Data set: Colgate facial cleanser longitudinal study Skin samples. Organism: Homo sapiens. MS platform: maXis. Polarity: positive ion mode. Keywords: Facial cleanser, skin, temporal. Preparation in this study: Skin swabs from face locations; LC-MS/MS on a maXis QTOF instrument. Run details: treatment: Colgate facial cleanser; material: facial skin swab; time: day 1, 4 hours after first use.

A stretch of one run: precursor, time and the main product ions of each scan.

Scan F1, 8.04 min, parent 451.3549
451.3493 = 9999
449.3189 = 2243
419.3594 = 2115
415.3186 = 2788
392.3488 = 1794
361.3008 = 1859
312.3025 = 1763
285.2061 = 2403
285.1805 = 1955
273.1803 = 1891
271.2365 = 2212
241.1897 = 3462
222.1533 = 2147
215.1504 = 2084
203.1868 = 4167
201.1796 = 3686
190.1744 = 1827
187.1374 = 2531
176.1551 = 1922
175.1400 = 2531
175.1109 = 2788
157.0947 = 2084
147.1137 = 1731
119.0836 = 1763
109.0990 = 1987
97.0636 = 2243
95.0860 = 1699
87.0419 = 2468

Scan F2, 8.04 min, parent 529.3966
527.3737 = 9999
510.4064 = 2455
509.4514 = 2411
509.4023 = 2724
509.3697 = 3482
455.3022 = 2589
423.3400 = 2589
401.2527 = 2544
387.1415 = 3081
379.3465 = 2589
321.3157 = 3973
315.2820 = 3258
299.2419 = 4598
278.1717 = 2901
255.2436 = 3125
243.0701 = 2411
225.0445 = 2455
203.1728 = 2857
201.1626 = 2635
199.1087 = 2544
189.1629 = 2455
176.1569 = 2812
175.1413 = 2947
163.1217 = 2544
161.1355 = 2724
159.1224 = 3930
132.0670 = 2812
113.0919 = 2635

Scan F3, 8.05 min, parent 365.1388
365.1339 = 9999
363.2874 = 5058
363.2442 = 1754
363.1855 = 887
336.3115 = 504
319.2635 = 544
305.1233 = 1311
185.1708 = 565
183.0997 = 1411
175.1305 = 1149
113.0745 = 2057
99.1132 = 786

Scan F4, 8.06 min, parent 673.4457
671.5228 = 3857
671.4359 = 5237
670.5366 = 5999
670.5046 = 3760
627.4428 = 5143
616.5419 = 3810
616.4929 = 4809
616.4321 = 5237
615.4966 = 7426
615.4293 = 9999
615.3902 = 6998
555.4868 = 4856
555.4545 = 6377
555.4139 = 5618
511.4169 = 3188
431.3121 = 3903
409.3618 = 3048
407.2208 = 3950
374.2664 = 3569
364.1464 = 3285
357.2816 = 3095
348.2144 = 3188
233.1730 = 4522
227.1757 = 3238
201.1174 = 3285
193.1072 = 3142
171.1163 = 3188
119.0470 = 3713

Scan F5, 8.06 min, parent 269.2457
251.2419 = 3409
247.2193 = 1843
238.2592 = 2793
238.2183 = 2514
237.2427 = 7428
237.2167 = 9999
233.2553 = 3856
233.0986 = 4078
228.2335 = 2179
223.2258 = 7095
223.1935 = 4022
219.2330 = 3465
219.2132 = 5308
185.1575 = 2514
171.1323 = 4750
167.1428 = 2011
165.1627 = 3184
163.1470 = 4750
149.1339 = 5419
143.0937 = 2850
125.1381 = 1675
125.0861 = 2626
124.1223 = 4469
111.1184 = 3073
111.0818 = 4636
81.0680 = 2905

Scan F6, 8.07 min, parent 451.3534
451.3471 = 9999
449.3186 = 1896
431.3514 = 837
417.3526 = 758
407.3244 = 821
391.3417 = 1406
377.1485 = 916
291.2260 = 916
261.1895 = 1295
255.2122 = 1611
251.1648 = 1011
247.1624 = 1422
235.1200 = 853
217.2014 = 743
203.1792 = 1832
201.1586 = 916
191.1796 = 821
189.1471 = 821
187.1320 = 1122
179.1244 = 837
177.1629 = 884
174.1326 = 774
143.0849 = 916
139.0392 = 758
135.1114 = 964
131.0873 = 948
107.0487 = 1263
93.0716 = 916

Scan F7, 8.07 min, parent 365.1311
365.1346 = 9999
363.3621 = 671
363.2879 = 671
363.2544 = 1622
363.1887 = 1248
347.3188 = 764
346.3109 = 343
346.2565 = 983
329.1147 = 530
254.8196 = 343
251.8626 = 328
251.1788 = 234
251.1099 = 671
219.1770 = 1092
175.0949 = 640
127.0789 = 1061

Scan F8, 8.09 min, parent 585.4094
585.4166 = 9999
583.5348 = 323
583.4619 = 297
583.4097 = 394
569.4980 = 360
569.4341 = 379
568.5206 = 559
529.4200 = 342
528.4286 = 394
527.4254 = 424
527.3308 = 282
507.4453 = 469
507.3850 = 278
320.1531 = 316
319.1458 = 1525
315.2099 = 360
298.2721 = 267
289.2215 = 289
245.1505 = 349
243.2050 = 334
239.1624 = 319
239.1021 = 274
173.1305 = 274
154.1267 = 353
125.0940 = 297
113.0655 = 278
101.0729 = 285
101.0517 = 316

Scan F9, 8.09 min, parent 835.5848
835.5836 = 9999
833.5898 = 447
833.4357 = 114
831.6417 = 143
815.5519 = 147
753.5082 = 108
551.3188 = 229
535.3915 = 121
505.3394 = 128
495.3345 = 119
479.2811 = 148
433.2146 = 114
425.2749 = 119
420.3256 = 158
407.1877 = 105
385.1752 = 156
373.2560 = 117
365.2380 = 194
313.3037 = 167
312.3083 = 123
311.2843 = 105
282.0590 = 110
239.1210 = 134
221.1522 = 123
215.0965 = 159
209.1425 = 105
203.1404 = 156
203.1043 = 117

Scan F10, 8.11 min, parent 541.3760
539.3964 = 3164
538.5786 = 2825
538.4355 = 4407
463.4079 = 5029
353.3632 = 3334
338.2521 = 3560
337.0694 = 2825
329.2759 = 3164
323.2690 = 3674
313.1719 = 2881
301.2776 = 3050
286.2908 = 3674
282.3050 = 3899
279.2830 = 2938
275.1170 = 9999
269.2667 = 3501
268.1930 = 3164
263.2534 = 2825
243.2391 = 3050
239.1323 = 2825
236.2510 = 2711
229.1367 = 4013
225.1232 = 4407
191.0852 = 3391
147.1427 = 3050
137.1258 = 3674
137.0950 = 3899
101.0587 = 3501

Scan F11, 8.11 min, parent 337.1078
337.1083 = 9999
335.3223 = 552
335.2866 = 1776
335.1567 = 742
335.1300 = 655
322.3036 = 603
276.2868 = 776
271.0508 = 776
253.1500 = 1052
226.1858 = 586
219.1391 = 1000
210.1407 = 673
179.1863 = 897
172.0924 = 586
156.1406 = 414
111.1180 = 931
95.0854 = 1517

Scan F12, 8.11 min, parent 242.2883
242.2892 = 9999
154.1279 = 658
98.0981 = 1074
93.0709 = 1033

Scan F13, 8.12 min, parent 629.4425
627.5169 = 4824
627.4277 = 9999
627.3606 = 4892
551.4921 = 5955
551.4559 = 4112
534.3411 = 3760
485.4005 = 3760
480.4181 = 3900
330.1735 = 4892
327.2042 = 3900
293.2173 = 4680
289.1549 = 5815
239.1852 = 4964
233.1424 = 3618
199.1203 = 3618
197.1305 = 3830
197.1111 = 4752
187.1442 = 4042
185.0881 = 4824
165.0887 = 5391
164.1093 = 5175
161.1362 = 4468
141.1718 = 5675
139.1040 = 3760
137.0903 = 4256
126.1018 = 4964
124.0887 = 3688
124.0449 = 3972

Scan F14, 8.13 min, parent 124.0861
124.0853 = 9999
124.0387 = 191
123.9664 = 258
123.0874 = 914

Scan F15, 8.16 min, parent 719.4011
719.3928 = 9999
717.5078 = 747
717.4508 = 1009
717.3355 = 255
716.4691 = 329
670.3142 = 222
639.4709 = 355
618.4813 = 266
615.4080 = 222
600.4474 = 292
599.4460 = 1213
429.3264 = 248
419.3074 = 351
419.2634 = 266
419.2212 = 266
377.2573 = 303
371.2797 = 299
359.2437 = 281
351.1832 = 233
337.1154 = 362
310.1407 = 266
287.1515 = 270
281.0922 = 237
185.0495 = 237
184.0808 = 255
174.1461 = 262
165.0873 = 226
134.0922 = 266

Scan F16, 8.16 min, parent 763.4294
761.5441 = 1473
761.4944 = 3501
760.5182 = 3310
759.5143 = 1956
722.5439 = 1473
661.3992 = 1545
645.4925 = 1811
644.5167 = 1545
644.4739 = 1836
644.4407 = 2898
643.4614 = 9999
583.4595 = 1400
533.3296 = 1425
461.2675 = 1425
451.2834 = 1618
447.2933 = 2124
349.2133 = 1425
322.1116 = 1667
311.1556 = 1425
291.1648 = 2415
283.1013 = 2439
257.1119 = 1545
256.1185 = 1787
255.1075 = 1521
246.1547 = 1643
227.1724 = 1643
169.0772 = 1643
163.1004 = 1377

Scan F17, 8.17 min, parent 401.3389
399.2943 = 5619
383.3036 = 8379
382.3444 = 4856
381.4058 = 7619
365.3322 = 5809
327.3031 = 5713
308.3493 = 6572
269.2128 = 4856
258.2118 = 6286
230.1562 = 5809
229.1891 = 5333
217.1677 = 4666
207.1983 = 5333
195.2108 = 4953
189.1709 = 4953
189.1270 = 4763
184.1286 = 4856
183.1178 = 7140
171.1316 = 5713
170.1559 = 4763
164.1535 = 4666
163.1414 = 8666
163.0747 = 9999
155.0683 = 4666
149.1231 = 8572
135.1274 = 7046
111.0860 = 5619
109.1115 = 5619

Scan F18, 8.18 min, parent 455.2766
455.2702 = 9999
453.3397 = 486
452.3517 = 252
440.4142 = 330
440.3261 = 148
438.3716 = 417
437.4129 = 399
437.3582 = 113
419.3083 = 816
409.3395 = 547
332.3124 = 286
295.2829 = 338
283.2517 = 599
271.2626 = 555
265.1261 = 304
232.1763 = 330
230.1516 = 391
203.1708 = 755
199.1152 = 564
181.0796 = 365
179.0898 = 555
143.0814 = 703
109.0977 = 477
107.0885 = 755
99.0848 = 660
82.0807 = 790

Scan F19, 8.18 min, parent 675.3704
675.3620 = 9999
673.4930 = 707
673.4354 = 955
556.4809 = 221
556.4146 = 348
555.4083 = 555
477.2913 = 228
419.2300 = 286
372.2468 = 221
283.1522 = 217
265.1306 = 238
265.0952 = 490
251.1726 = 245
239.1743 = 235
239.1476 = 286
237.1483 = 217
233.1744 = 542
207.1157 = 303
205.1946 = 248
193.1892 = 214
177.0969 = 221
176.1438 = 231
175.1449 = 262
174.1362 = 259
173.0965 = 228
117.0850 = 435
110.0282 = 235
89.0598 = 521

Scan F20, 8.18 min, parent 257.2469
257.2495 = 9999
254.1539 = 260
248.2280 = 224
247.2217 = 309
241.2121 = 230
237.2111 = 242
230.2118 = 557
229.2132 = 3408
229.1828 = 430
166.0533 = 472
163.1384 = 285
159.1499 = 393
145.1130 = 430
131.1033 = 557
109.0948 = 297
97.0983 = 357

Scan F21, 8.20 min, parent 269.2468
269.2491 = 9999
267.1483 = 833
251.2006 = 3950
251.1292 = 2314
250.2632 = 1235
250.1531 = 2346
238.2194 = 5371
237.2180 = 4567
227.1947 = 3735
224.2066 = 833
219.2074 = 5371
205.1938 = 1450
199.1621 = 1450
185.1593 = 2005
177.1609 = 2005
137.1283 = 1235
129.0926 = 1698
121.1085 = 2778
109.0956 = 2130
99.1152 = 1019
97.0987 = 1821
84.0792 = 2068

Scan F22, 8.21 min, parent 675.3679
675.3749 = 9999
673.4673 = 1734
673.4274 = 974
584.3956 = 398
556.4250 = 404
555.4239 = 1317
503.3851 = 392
451.3474 = 374
447.2562 = 447
402.3449 = 392
391.1573 = 374
382.2891 = 349
375.2305 = 355
315.2234 = 343
311.1308 = 349
283.2249 = 558
265.0966 = 349
263.0830 = 472
261.1495 = 551
257.1978 = 337
233.1789 = 527
223.1421 = 398
205.1311 = 851
183.1015 = 484
177.1150 = 349
175.1319 = 1017
122.0898 = 343
117.0922 = 992

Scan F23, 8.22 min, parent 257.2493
247.2459 = 5357
247.1687 = 3061
231.1299 = 3203
230.2039 = 1960
229.2432 = 7699
229.2081 = 9999
229.1785 = 9133
221.0991 = 813
201.1766 = 2486
192.2070 = 2105
187.1930 = 2821
177.1514 = 3826
125.1143 = 3109
121.1126 = 2486
115.0479 = 3444
103.0750 = 3013
103.0503 = 1482
83.0825 = 2917

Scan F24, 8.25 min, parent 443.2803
443.2752 = 9999
441.3745 = 720
441.3191 = 367
428.3719 = 374
425.3675 = 558
423.3613 = 463
400.3823 = 382
356.3389 = 308
333.1937 = 330
301.2318 = 308
287.2263 = 470
284.2883 = 301
275.2446 = 668
259.1851 = 426
239.1798 = 338
219.1676 = 433
203.1635 = 367
199.1177 = 404
191.1711 = 316
189.1348 = 455
163.1337 = 352
161.0781 = 294
151.1487 = 499
147.1139 = 411
143.0696 = 492
127.0714 = 433
109.1033 = 668
97.0599 = 279

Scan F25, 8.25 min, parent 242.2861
242.2831 = 9999
223.1999 = 795
223.1278 = 467
205.1350 = 748
195.1430 = 1636
143.1250 = 2032
99.0834 = 1262

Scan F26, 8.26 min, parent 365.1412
365.1397 = 9999
363.3059 = 629
363.2211 = 656
363.1790 = 669
335.1517 = 549
305.0670 = 335
303.9110 = 335
301.7193 = 482
287.0776 = 482
282.1582 = 468
235.0850 = 254
219.1666 = 562
191.1121 = 1058
153.1315 = 723
107.0819 = 455

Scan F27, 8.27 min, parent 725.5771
725.5715 = 6357
722.5308 = 1835
564.4557 = 1861
492.4159 = 1782
491.3849 = 2340
469.2890 = 1835
458.3214 = 1755
431.2762 = 1782
419.3310 = 2766
413.2596 = 2685
381.2967 = 2127
347.2755 = 4733
333.2218 = 2234
307.2462 = 1728
283.1717 = 2793
277.2299 = 1835
276.2589 = 2287
275.2261 = 9999
227.2053 = 2925
217.1816 = 3618
203.1628 = 5161
201.1461 = 1782
185.0838 = 1915
165.1240 = 1915
149.1136 = 6913
145.1159 = 2739
131.1074 = 6064
113.0948 = 1755

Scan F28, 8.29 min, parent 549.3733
549.3719 = 9999
547.3937 = 1457
547.3433 = 2666
546.3839 = 980
545.4252 = 1116
533.4166 = 1481
529.3845 = 956
505.1996 = 1093
385.4121 = 1481
317.1839 = 1116
311.2682 = 1549
300.2905 = 1002
295.2206 = 1321
295.1620 = 1504
283.1646 = 1161
257.2481 = 1457
239.1468 = 1139
239.1077 = 2414
221.1727 = 1276
209.1281 = 1457
207.1354 = 934
207.0889 = 1093
193.0958 = 1344
185.0741 = 1116
180.1260 = 1070
163.0678 = 1367
127.1480 = 1070
111.1111 = 2209

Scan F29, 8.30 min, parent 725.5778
723.6503 = 2517
723.4876 = 2873
723.3577 = 2766
663.4318 = 2481
629.4077 = 2481
491.4440 = 2304
437.3557 = 2588
419.3369 = 3723
419.3123 = 4077
342.2209 = 2375
334.2397 = 2553
301.2811 = 2729
298.3131 = 2269
294.1261 = 2304
289.2229 = 2481
275.2186 = 6879
265.1899 = 2624
237.1447 = 3298
227.2087 = 5141
209.0856 = 3298
203.1619 = 9999
201.1441 = 2978
199.1405 = 2837
193.0942 = 2375
185.0798 = 2375
175.1337 = 2517
161.1032 = 2978
145.1236 = 4821

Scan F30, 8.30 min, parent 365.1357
363.3459 = 8041
363.2297 = 6595
363.1941 = 9999
335.2698 = 4125
321.2406 = 4535
320.2880 = 4535
303.2910 = 4226
197.1353 = 3401
151.1034 = 6904
129.0968 = 7422
127.0727 = 1958
125.0989 = 8862
107.0693 = 8660
97.0609 = 3711

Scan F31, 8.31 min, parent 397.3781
395.3958 = 3979
395.3595 = 4134
395.2652 = 4796
324.2887 = 2755
301.2991 = 3827
287.2734 = 3163
267.2562 = 3062
243.2132 = 5358
233.2578 = 2551
231.2130 = 3010
216.1835 = 2807
204.1750 = 3010
203.1825 = 6124
190.1277 = 3775
187.1529 = 2653
175.1446 = 9999
165.1687 = 2450
157.0974 = 3979
153.1655 = 2603
151.1587 = 3265
149.1302 = 7399
147.1197 = 5103
141.0948 = 5206
135.1180 = 4389
123.1187 = 2551
121.1067 = 3010
110.1006 = 3265
83.0801 = 2450

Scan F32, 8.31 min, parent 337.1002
337.0968 = 9999
335.2628 = 784
305.1983 = 948
298.3127 = 180
296.2690 = 801
275.2808 = 719
267.1591 = 915
240.2612 = 719
195.1094 = 1193
191.1752 = 882
176.1487 = 686
109.1014 = 931
97.1027 = 948

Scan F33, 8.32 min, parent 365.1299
363.2030 = 3814
363.1670 = 9999
349.1778 = 3219
321.2864 = 2288
310.2283 = 2881
240.2404 = 4236
223.0502 = 4577
193.1196 = 2966
97.0611 = 5084

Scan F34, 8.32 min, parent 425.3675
425.3711 = 9999
423.3604 = 8656
423.1949 = 3005
407.3749 = 3575
341.2956 = 3679
329.2611 = 4249
293.2211 = 2799
283.2315 = 3214
271.2533 = 2954
269.1975 = 3628
247.2092 = 3575
245.2245 = 3214
228.2762 = 3575
226.2132 = 2799
219.2098 = 4404
207.1762 = 3939
205.1948 = 4559
204.0894 = 4559
191.1792 = 3628
189.1657 = 2644
183.1455 = 2747
161.1310 = 2954
153.0860 = 3160
133.0995 = 3989
109.0988 = 5234
105.0667 = 3628
96.0919 = 3939
85.0628 = 3939

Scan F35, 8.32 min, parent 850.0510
848.5395 = 2790
847.6418 = 2837
847.5814 = 4394
847.5396 = 2954
817.6309 = 1372
810.0134 = 2883
808.9520 = 3278
808.1075 = 2418
808.0183 = 9999
807.9668 = 9257
675.9581 = 2861
670.4407 = 1372
564.0208 = 1860
524.0334 = 1814
440.4387 = 1326
399.2158 = 1907
391.1700 = 1326
344.9702 = 1442
339.9557 = 1534
309.1765 = 1326
307.1527 = 1860
272.1335 = 1698
255.1086 = 2023
254.2120 = 1418
236.9513 = 1372
233.2207 = 1767
226.9353 = 1395
159.1159 = 1628

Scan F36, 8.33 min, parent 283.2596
283.2620 = 9999
267.1672 = 872
265.1394 = 752
251.2428 = 3293
249.1776 = 722
247.1365 = 646
243.2325 = 1444
238.2264 = 767
238.2075 = 917
237.2273 = 3759
234.2550 = 1113
220.2200 = 737
219.2094 = 4211
213.1789 = 1188
209.2187 = 857
207.0956 = 1534
199.1739 = 1037
181.1515 = 1639
177.1631 = 1564
163.1451 = 887
153.1182 = 797
143.1086 = 1338
121.0992 = 1323
113.0926 = 616
107.0847 = 1203
101.0944 = 797
97.0980 = 2285
93.0699 = 1775

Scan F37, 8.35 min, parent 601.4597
601.4641 = 9999
599.4367 = 2688
585.4415 = 1221
584.4517 = 2534
583.4479 = 3420
583.3928 = 1649
582.4509 = 1374
440.3543 = 916
413.2514 = 901
411.3712 = 1527
354.2695 = 1160
317.2244 = 1038
313.2523 = 1053
311.2616 = 4763
301.1723 = 1511
299.1998 = 1893
297.2556 = 916
283.2225 = 916
274.1816 = 2306
273.1873 = 9984
260.1729 = 1145
216.1243 = 1160
215.1297 = 1344
203.1499 = 1038
198.1137 = 1038
181.1146 = 1084
165.0876 = 992
97.1072 = 1236

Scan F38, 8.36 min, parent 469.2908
467.4222 = 7472
467.3899 = 5604
467.3016 = 5381
431.0708 = 5272
423.3847 = 7249
412.3476 = 7363
409.3726 = 6041
375.2451 = 6263
343.1279 = 5381
317.2184 = 6263
311.1256 = 7031
295.2462 = 5163
281.1209 = 5381
275.1564 = 5272
261.2635 = 6154
253.1890 = 4836
223.1652 = 8899
215.0692 = 8131
213.1477 = 5822
212.1318 = 9999
203.1834 = 6590
193.0983 = 6154
165.1122 = 5163
151.0544 = 5495
128.1324 = 6922
109.0968 = 7799
95.0748 = 6154
85.0610 = 4836

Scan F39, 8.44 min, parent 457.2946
457.2931 = 9999
454.4485 = 381
454.3981 = 445
441.3730 = 373
441.3353 = 696
439.3851 = 534
414.2637 = 1676
413.2568 = 1514
397.3171 = 316
334.0771 = 453
301.1182 = 324
283.2522 = 308
277.2876 = 413
275.1525 = 308
257.1852 = 421
247.1969 = 356
230.2038 = 502
229.1234 = 405
216.2154 = 486
198.0768 = 615
195.1231 = 389
189.0160 = 664
183.1351 = 445
173.1343 = 413
163.1095 = 543
153.1155 = 461
109.1013 = 688
101.0653 = 413

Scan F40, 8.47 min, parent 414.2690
412.4417 = 2083
397.3783 = 2847
396.3760 = 3576
396.3419 = 2083
395.3885 = 9999
394.3881 = 2013
261.2790 = 2153
247.2705 = 1944
241.2019 = 2500
211.1370 = 2360
203.2092 = 2813
199.1353 = 2430
187.1815 = 2117
187.1537 = 2639
184.1873 = 5937
177.0997 = 2813
163.0883 = 2360
161.1353 = 3819
159.1250 = 4549
159.1085 = 2326
151.1528 = 2500
125.1342 = 2466
109.0991 = 4513
105.0729 = 2466
97.1155 = 2326
95.0896 = 2117
85.0896 = 2882
83.0424 = 1979

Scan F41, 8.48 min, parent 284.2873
282.2721 = 5050
267.3092 = 9292
267.2690 = 4646
266.2933 = 8585
266.2455 = 9999
265.2895 = 8177
265.1177 = 9190
252.2446 = 6060
249.1804 = 3735
247.1118 = 4646
243.2005 = 4847
237.2229 = 8789
227.2311 = 4442
227.1983 = 2626
224.2530 = 5251
224.2071 = 7375
181.1460 = 6464
170.2110 = 7878
163.1706 = 7572
125.1004 = 6967
123.0318 = 6665
98.1110 = 5553
97.1087 = 3637
95.0724 = 7878

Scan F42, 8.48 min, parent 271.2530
261.2282 = 931
245.2238 = 1534
243.8546 = 438
243.2725 = 1890
243.2294 = 9999
242.0562 = 931
234.1913 = 1315
230.2053 = 2384
229.2038 = 2384
229.1346 = 1370
192.1378 = 1343
190.1655 = 1672
161.0848 = 1343
131.0966 = 1206
97.0956 = 2164
95.0771 = 2082

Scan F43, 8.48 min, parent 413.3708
396.3722 = 6155
396.3342 = 2966
395.3999 = 3406
395.3487 = 4834
393.3805 = 4834
327.2892 = 3077
298.2902 = 2857
285.2219 = 3241
261.2593 = 4065
255.1989 = 3515
241.1945 = 6264
226.1983 = 4230
205.0848 = 2966
201.1622 = 4503
199.1309 = 4559
193.2011 = 3790
189.0119 = 4065
183.1793 = 3077
163.1513 = 3626
162.1392 = 3735
161.1258 = 3406
160.1138 = 3844
159.1098 = 9999
157.0962 = 3352
135.1334 = 3021
133.0989 = 6538
119.0786 = 3515
95.0866 = 5108

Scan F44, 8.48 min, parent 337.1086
335.1707 = 7386
335.1443 = 5296
321.3059 = 9999
303.3101 = 4400
299.2975 = 2238
279.2740 = 3580
277.1454 = 3730
275.2655 = 3433
271.2117 = 4030
262.9826 = 2015
247.2302 = 3656
247.1463 = 3730
237.2197 = 3953
233.2204 = 4326
221.1422 = 3356
219.1333 = 4030
212.2027 = 4103
209.1927 = 2760
167.1383 = 2685
153.1429 = 3656
149.1297 = 7686
114.0950 = 6566
97.0951 = 4400
93.0792 = 4626
93.0653 = 4326

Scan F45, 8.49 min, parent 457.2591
455.4076 = 4165
455.3799 = 4403
455.3459 = 5831
437.3557 = 5119
421.3863 = 6070
409.3850 = 7143
399.3299 = 4523
396.3509 = 3571
368.3151 = 7381
354.1978 = 6308
337.2919 = 5831
319.2760 = 5476
283.2390 = 4165
271.1603 = 6904
260.2326 = 6070
255.2296 = 9999
238.2465 = 5119
219.1969 = 4880
183.7823 = 1786
181.1032 = 4761
173.1165 = 6666
145.1005 = 7858
129.0671 = 7501
125.0887 = 5951
111.0414 = 5593
95.0861 = 6547

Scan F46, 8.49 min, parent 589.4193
587.3990 = 2197
587.2673 = 2197
587.0340 = 2308
573.4444 = 3296
572.4358 = 5567
571.4387 = 8532
460.3392 = 2088
351.2507 = 2636
349.1699 = 2673
347.2263 = 2929
335.1657 = 2856
333.1573 = 7619
329.1083 = 2161
314.2752 = 2050
313.2825 = 2564
307.1991 = 2967
300.1946 = 2270
287.2005 = 4761
273.1883 = 9999
269.1873 = 2600
261.2234 = 3039
259.2010 = 3443
259.1763 = 4871
245.1627 = 2308
237.1551 = 2709
201.0880 = 2197
179.1029 = 2088
177.1606 = 2161

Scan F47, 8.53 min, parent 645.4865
645.4825 = 9999
643.4219 = 356
642.4719 = 432
627.4718 = 368
590.4761 = 368
347.1977 = 473
315.3195 = 403
311.2917 = 333
301.1571 = 421
292.2100 = 356
287.2923 = 397
279.2326 = 374
273.2002 = 479
253.1854 = 432
250.1632 = 444
233.1568 = 555
227.0753 = 333
222.0896 = 415
145.0871 = 421
135.1113 = 584
127.0944 = 327
125.0809 = 333
118.0836 = 403
115.1016 = 444
111.0853 = 397
110.0619 = 450
95.0846 = 783
87.0408 = 368

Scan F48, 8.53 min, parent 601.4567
599.4614 = 6170
598.4555 = 1836
584.4780 = 1942
584.4249 = 2714
583.4655 = 1702
583.4204 = 7501
581.5145 = 1808
411.3250 = 1862
345.2249 = 5055
327.2196 = 1676
313.2603 = 5667
309.3205 = 2129
291.1449 = 2235
289.1685 = 3271
273.1885 = 2714
272.1928 = 1756
271.1993 = 5372
271.1671 = 9999
261.2569 = 1888
259.1538 = 2528
254.1747 = 2022
219.1501 = 1862
209.1473 = 1968
189.1675 = 3325
119.0813 = 1649
95.0752 = 2155
93.0657 = 1702
91.0458 = 4071

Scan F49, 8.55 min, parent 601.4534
599.4381 = 5926
599.3752 = 2757
598.4861 = 3663
585.4678 = 4650
584.4420 = 5679
583.4370 = 9214
582.5405 = 2880
349.2533 = 2386
345.2079 = 5886
314.2806 = 3167
313.2727 = 5886
293.2081 = 2840
287.2114 = 3210
277.2170 = 2303
272.1822 = 3290
271.1738 = 9999
254.2099 = 2673
229.1464 = 2633
227.1842 = 2386
189.1648 = 3580
171.1223 = 3167
171.0887 = 3167
163.0628 = 2757
161.1358 = 3333
161.1009 = 2510
130.0921 = 3414
111.0776 = 2510
101.0576 = 2673

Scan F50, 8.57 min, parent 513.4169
511.3785 = 8515
510.3819 = 4754
494.3588 = 7919
493.4636 = 5149
453.2077 = 7130
390.3900 = 9800
384.2617 = 6732
345.2450 = 4357
343.2122 = 5841
296.2553 = 5347
285.2525 = 4754
283.2157 = 4754
273.1657 = 4950
267.1507 = 4158
255.2248 = 6335
227.1589 = 4950
219.1774 = 4754
209.1261 = 7030
198.1932 = 8117
182.1338 = 5447
181.1072 = 6931
177.1009 = 8614
167.1332 = 6434
167.0993 = 5546
143.1059 = 6335
142.9277 = 9999
141.0831 = 5742
124.0765 = 4655

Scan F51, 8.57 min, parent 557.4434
555.4764 = 6443
555.4182 = 9999
555.3455 = 2549
541.3588 = 3287
540.4288 = 3020
539.4210 = 3423
520.5137 = 2751
517.4963 = 2549
477.4779 = 2549
464.2837 = 4160
331.2243 = 3287
329.1541 = 4294
311.2626 = 4228
305.1950 = 2819
303.1469 = 3221
298.2767 = 5972
285.2354 = 3825
280.3270 = 2683
269.2078 = 3757
267.1823 = 3624
265.1367 = 3891
242.2194 = 3423
242.1494 = 2952
233.1676 = 4696
217.1821 = 2819
193.1222 = 3287
189.1219 = 3085
113.0574 = 4832
